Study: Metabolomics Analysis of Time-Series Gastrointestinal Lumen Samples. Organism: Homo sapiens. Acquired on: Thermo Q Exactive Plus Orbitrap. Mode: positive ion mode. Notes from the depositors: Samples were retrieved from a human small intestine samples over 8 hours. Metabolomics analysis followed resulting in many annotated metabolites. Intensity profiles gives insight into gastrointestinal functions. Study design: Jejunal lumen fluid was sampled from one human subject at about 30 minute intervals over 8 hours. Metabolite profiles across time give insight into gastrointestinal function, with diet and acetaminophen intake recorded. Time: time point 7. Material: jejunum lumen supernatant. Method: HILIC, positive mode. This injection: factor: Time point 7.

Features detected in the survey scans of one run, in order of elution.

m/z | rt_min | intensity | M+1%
263.1033 | 6.01 | 3.9e5 | -
483.3442 | 6.01 | 3.8e5 | 28
572.2719 | 6.01 | 3.7e5 | -
92.0371 | 6.01 | 2.4e5 | -
696.4181 | 6.02 | 1.0e6 | 42
146.9807 | 6.02 | 9.7e5 | -
701.3739 | 6.02 | 9.3e5 | 39
355.2851 | 6.02 | 4.2e5 | -
440.2326 | 6.02 | 3.0e5 | -
717.3475 | 6.02 | 2.5e5 | -
74.0602 | 6.03 | 5.4e5 | -
83.0606 | 6.04 | 2.4e6 | -
77.0387 | 6.05 | 1.5e6 | -
625.1782 | 6.05 | 1.4e6 | 33
647.1601 | 6.05 | 7.4e5 | 42
317.0666 | 6.05 | 3.3e5 | -
287.0746 | 6.05 | 1.9e5 | -
694.4024 | 6.05 | 7.6e5 | 45
699.3580 | 6.05 | 7.3e5 | 38
111.0919 | 6.05 | 5.3e5 | -
353.2696 | 6.05 | 3.3e5 | 28
434.2032 | 6.06 | 5.3e5 | 20
402.3085 | 6.06 | 3.7e5 | 34
439.1586 | 6.06 | 3.4e5 | -
209.1546 | 6.06 | 2.3e5 | -
424.2553 | 6.06 | 2.1e5 | -
72.0810 | 6.06 | 2.1e5 | -
462.2344 | 6.06 | 2.0e5 | -
429.2106 | 6.06 | 1.9e5 | -
147.0768 | 6.07 | 5.4e5 | -
113.0712 | 6.07 | 4.1e5 | -
304.1876 | 6.07 | 3.4e5 | -
310.1770 | 6.08 | 1.4e6 | 18
430.2964 | 6.08 | 1.1e6 | 28
528.2639 | 6.08 | 7.2e5 | 32
309.1566 | 6.08 | 6.4e5 | 16
452.2783 | 6.08 | 3.0e5 | 27
130.0502 | 6.08 | 2.4e5 | -
133.0803 | 6.08 | 2.2e5 | -
510.2708 | 6.08 | 1.9e5 | -
